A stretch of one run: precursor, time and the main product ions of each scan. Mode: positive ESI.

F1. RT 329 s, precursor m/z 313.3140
86.104 15
93.074 15
105.033 24
106.086 23
137.138 17
149.061 66
150.063 20
223.060 15
268.262 100
269.268 21

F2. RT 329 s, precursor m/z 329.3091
83.087 21
185.132 20
226.216 100
226.249 23
227.219 82
268.262 61
269.268 38
299.277 21
313.199 21
327.263 37

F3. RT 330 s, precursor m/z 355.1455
92.055 19
108.086 23
125.097 21
142.939 100
254.248 18
273.099 19
298.162 18
313.182 43
331.199 41
353.248 22

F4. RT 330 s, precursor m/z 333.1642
105.030 13
149.060 33
163.111 8
253.213 100
254.214 30
255.210 9
256.114 9
269.268 9
291.128 9
298.162 9

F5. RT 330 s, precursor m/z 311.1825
85.100 100
99.116 39
100.117 20
104.070 12
113.130 15
127.149 14
143.000 23
143.029 15
268.264 31
293.212 12

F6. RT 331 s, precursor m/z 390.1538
201.147 35
241.145 32
243.163 29
245.136 38
254.248 100
255.252 27
261.180 19
287.191 39
367.144 82
385.156 32

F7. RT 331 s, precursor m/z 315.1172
105.033 12
106.034 2
106.083 1
121.096 1
149.060 100
150.062 9
268.260 1
269.263 1
281.245 1
299.259 1

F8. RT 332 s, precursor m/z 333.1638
105.032 7
149.057 28
150.064 10
253.214 100
254.217 16
272.208 7
285.198 7
312.182 7
314.155 7
314.268 7

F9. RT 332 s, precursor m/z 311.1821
83.079 25
85.100 59
97.066 26
99.116 100
100.122 36
170.192 28
238.041 26
253.198 26
268.259 63
309.204 28

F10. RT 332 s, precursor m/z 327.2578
109.100 10
121.113 10
185.121 12
226.215 100
227.219 20
285.178 10
299.278 15
300.275 9
303.165 9
327.262 80

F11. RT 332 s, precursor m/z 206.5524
105.031 100
124.046 38
131.090 49
143.997 36
160.986 69
164.990 36
179.001 35
186.044 33
195.043 36
199.057 33

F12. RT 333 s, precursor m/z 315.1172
95.885 2
99.119 2
105.034 13
106.035 2
106.086 2
149.060 100
150.062 9
231.061 3
268.266 4
313.324 5

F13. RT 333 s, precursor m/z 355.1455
91.054 39
142.937 100
168.160 26
226.135 25
239.160 44
250.114 25
261.222 32
263.201 24
313.183 36
331.197 35

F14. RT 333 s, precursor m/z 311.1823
85.100 100
86.104 42
99.116 46
113.130 75
142.937 47
143.007 43
144.997 45
171.112 40
179.006 41
190.115 43

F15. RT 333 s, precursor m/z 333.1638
97.093 10
110.108 12
111.042 11
125.095 10
149.056 26
253.214 100
254.213 19
256.143 10
281.243 11
314.162 11

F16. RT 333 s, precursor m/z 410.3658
321.316 17
333.311 35
338.341 62
348.327 52
358.316 17
367.146 17
367.366 31
376.320 100
377.326 25
393.348 39

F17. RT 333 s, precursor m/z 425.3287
114.089 3
146.084 7
183.096 3
210.185 4
236.199 4
250.224 3
306.278 100
307.282 21
319.234 3
355.151 7

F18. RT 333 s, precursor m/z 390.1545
202.152 35
227.124 31
245.141 32
254.247 70
269.180 52
287.188 100
349.134 38
367.145 87
368.147 45
385.161 72

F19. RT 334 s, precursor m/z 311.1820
85.102 100
99.115 42
113.130 30
123.122 36
143.000 45
143.022 32
169.191 34
237.100 39
283.166 36
309.195 33

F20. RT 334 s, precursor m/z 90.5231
79.015 49
79.266 15
79.519 57
81.520 57
82.862 19
88.022 100
89.022 60
90.525 8

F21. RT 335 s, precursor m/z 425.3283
109.102 15
120.067 9
227.130 10
269.180 10
306.279 100
307.280 30
339.249 9
355.154 13
373.159 9
423.320 13

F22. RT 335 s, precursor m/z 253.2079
95.090 33
98.987 32
123.119 28
147.116 21
167.070 25
205.057 25
210.953 28
217.193 21
235.209 28
253.211 100

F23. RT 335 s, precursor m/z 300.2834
82.061 5
95.086 4
117.054 5
211.212 4
252.267 11
253.273 7
264.262 8
265.265 4
282.279 100
283.282 21

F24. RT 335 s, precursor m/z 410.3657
114.092 22
249.217 20
333.315 30
338.345 25
348.324 38
350.342 41
367.364 20
376.320 100
377.326 38
393.347 22

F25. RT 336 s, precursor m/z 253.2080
81.071 100
97.095 77
125.099 70
146.121 46
179.140 54
198.120 68
200.258 52
212.111 50
235.205 45
236.224 40

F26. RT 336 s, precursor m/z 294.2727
109.102 85
149.129 88
160.121 100
165.031 85
179.145 67
226.941 79
232.131 67
239.179 91
247.237 82
277.232 93

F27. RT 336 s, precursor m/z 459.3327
241.110 9
254.247 8
282.199 10
282.278 100
283.280 19
296.313 9
326.293 10
345.195 9
417.121 9
457.288 9

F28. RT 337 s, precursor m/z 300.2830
92.107 13
169.168 9
226.100 10
252.268 10
253.284 9
264.267 10
265.267 12
281.874 9
282.279 100
283.280 18

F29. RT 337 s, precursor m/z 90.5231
79.018 26
81.516 29
88.025 100
90.525 59

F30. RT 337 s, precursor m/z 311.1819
85.100 100
86.104 50
93.065 53
95.086 49
113.145 48
229.078 46
257.205 47
268.259 49
282.195 46
304.978 46

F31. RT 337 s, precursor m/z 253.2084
98.106 36
121.065 50
135.113 37
157.093 32
217.199 36
225.143 41
233.069 34
235.167 36
236.206 40
253.212 100

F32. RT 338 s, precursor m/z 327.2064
97.038 84
131.086 75
226.213 85
268.265 79
285.290 85
293.227 95
298.296 78
310.252 77
325.139 81
325.204 100

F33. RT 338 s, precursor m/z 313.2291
101.095 60
106.086 64
125.097 64
149.059 100
228.259 63
268.194 59
268.264 82
269.114 56
279.243 68
295.132 54

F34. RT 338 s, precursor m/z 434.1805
225.148 25
241.144 16
243.161 20
331.212 37
367.139 17
393.161 47
394.164 26
411.174 100
412.175 29
413.165 14

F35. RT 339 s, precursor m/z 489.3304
95.084 72
203.178 67
211.074 67
263.150 74
271.100 73
348.201 100
409.128 67
419.171 76
431.231 78
454.291 76

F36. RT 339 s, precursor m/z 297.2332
121.103 98
123.077 84
185.118 63
189.038 88
211.141 69
235.112 91
257.259 69
279.193 91
282.282 67
290.690 100

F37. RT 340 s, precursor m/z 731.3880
297.241 100
298.244 22
357.259 2
377.198 52
378.200 11
379.197 2
399.177 4
400.185 2
425.235 2
712.917 2

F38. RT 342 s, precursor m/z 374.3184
129.059 4
144.103 3
245.076 4
255.232 48
256.235 10
269.268 4
292.261 3
297.030 4
297.240 100
335.171 3

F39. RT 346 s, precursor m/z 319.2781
85.101 17
89.059 31
97.099 16
99.131 10
114.136 10
133.084 39
134.088 14
151.096 100
169.195 15
257.253 11

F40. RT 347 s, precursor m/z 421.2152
330.779 1
341.267 100
342.267 22
343.270 2

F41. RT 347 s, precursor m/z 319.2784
83.085 19
85.100 32
89.060 43
99.117 20
100.121 21
133.085 34
151.095 100
218.085 20
257.245 20
319.281 49

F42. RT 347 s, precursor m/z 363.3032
89.057 27
99.116 12
133.086 39
134.087 11
189.041 11
195.120 38
213.211 11
257.241 18
353.224 12
363.308 100

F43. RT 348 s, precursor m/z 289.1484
120.965 11
177.029 57
178.030 12
226.102 11
233.092 100
234.099 15
235.093 12
251.100 30
270.130 12
275.928 11

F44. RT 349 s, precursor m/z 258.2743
88.081 4
111.962 4
123.117 4
222.953 4
224.096 5
228.160 8
237.102 5
237.167 5
240.266 14
258.278 100

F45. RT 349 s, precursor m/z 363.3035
90.090 52
113.132 38
122.070 36
127.106 37
133.089 100
151.097 38
161.132 44
169.195 64
195.122 71
361.252 38

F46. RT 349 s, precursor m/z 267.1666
98.984 100
100.989 3
116.995 2
155.047 34
156.051 4
205.120 2
211.108 14
213.116 2
251.204 2
267.168 12

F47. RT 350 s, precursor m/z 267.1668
98.941 3
98.983 100
99.013 4
116.993 9
155.046 33
173.055 3
206.167 3
211.109 18
215.113 3
267.165 3

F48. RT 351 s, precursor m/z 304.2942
91.053 44
202.112 4
211.998 4
212.236 100
213.244 7
214.242 5
270.196 5
280.133 4
286.181 5
297.169 4

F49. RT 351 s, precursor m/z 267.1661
98.984 100
116.995 11
155.047 27
176.068 8
189.076 6
211.108 14
226.111 6
227.199 6
228.196 6
251.144 6

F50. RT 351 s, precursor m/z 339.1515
125.099 5
142.937 21
160.945 5
188.144 5
203.033 5
233.208 5
311.167 5
337.097 10
337.231 7
339.156 100

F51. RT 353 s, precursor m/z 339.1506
133.094 24
142.938 100
259.088 24
267.165 28
293.217 26
297.159 21
298.207 22
337.195 21
337.229 22
337.262 27

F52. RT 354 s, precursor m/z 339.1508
126.045 18
142.938 100
142.959 17
143.077 18
160.951 17
215.098 19
262.257 18
319.220 20
323.273 18
337.247 18

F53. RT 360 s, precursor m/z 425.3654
147.813 2
198.990 4
308.294 13
309.296 3
320.302 2
322.311 100
323.315 18
324.317 3
340.710 3
342.279 3

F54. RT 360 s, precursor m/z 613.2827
225.154 29
233.070 100
259.082 23
269.178 38
277.095 56
301.222 25
401.252 26
489.305 23
533.339 62
611.341 37

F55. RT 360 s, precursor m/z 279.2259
81.070 69
123.116 100
135.112 35
137.130 71
173.130 54
181.124 36
209.156 38
217.061 48
254.858 36
263.134 43

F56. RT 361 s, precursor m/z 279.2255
81.067 50
95.088 57
96.086 53
109.099 79
121.103 91
123.114 100
134.104 50
137.133 88
165.133 53
243.213 54

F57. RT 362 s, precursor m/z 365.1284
120.912 71
184.943 61
212.233 64
241.128 100
263.144 64
286.151 83
331.255 71
344.682 65
350.191 77
363.246 88

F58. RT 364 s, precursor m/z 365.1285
162.984 63
175.148 69
210.182 59
228.211 59
237.152 63
293.224 72
322.310 100
330.816 55
337.247 64
363.165 56

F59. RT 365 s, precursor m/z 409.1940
99.132 50
109.103 56
223.132 52
284.141 61
285.158 100
338.343 86
357.167 50
358.229 51
371.165 69
407.266 53

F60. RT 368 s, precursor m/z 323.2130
137.126 100
163.152 78
213.094 80
233.193 80
243.106 78
245.065 83
276.238 93
283.152 81
293.107 92
321.256 85

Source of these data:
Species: Homo sapiens
Mass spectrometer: maXis
Sample: method: maXis Impact, ESI positive; time: 4 months after first collection (Time2); material: hand skin swab; extract: ethanol-water (1:1)
Project: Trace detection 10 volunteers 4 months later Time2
